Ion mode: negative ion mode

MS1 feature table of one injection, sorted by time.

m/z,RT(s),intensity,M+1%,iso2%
449.106,437,1.9e5,29,-
346.060,437,1.3e5,22,-
154.015,437,1.2e5,-,-
375.038,437,9.8e4,-,-
129.014,437,8.5e4,-,-
245.078,437,8.0e4,-,-
157.087,437,7.9e4,-,-
378.037,437,7.4e4,-,-
157.051,437,7.4e4,-,-
350.079,437,5.5e4,-,-
162.013,437,5.3e4,-,-
360.027,437,4.5e4,-,-
385.063,437,4.0e4,-,-
353.037,438,2.6e5,13,-
392.064,438,1.0e5,-,-
349.023,438,8.3e4,-,-
545.059,438,4.3e4,-,-
361.023,438,1.9e5,-,-
374.054,438,1.8e5,23,-
307.031,438,1.3e5,-,-
373.023,438,1.1e5,-,-
104.036,438,1.0e5,-,-
113.996,438,7.7e4,-,-
217.016,438,7.3e4,-,-
407.028,438,7.3e4,-,-
201.088,438,6.3e4,-,-
156.030,438,5.9e4,-,-
465.103,438,5.2e4,-,-
369.085,438,4.4e4,-,-
396.085,438,4.3e4,-,-
331.031,438,4.3e4,21,-
320.043,438,3.9e4,-,-
270.102,440,1.7e5,16,-
126.020,440,8.5e4,-,-
345.084,440,5.5e4,-,-
137.025,440,5.4e4,-,-
86.033,440,4.0e4,-,-
294.994,441,1.4e5,-,-
372.972,441,9.6e4,-,-
390.037,442,4.1e5,-,-
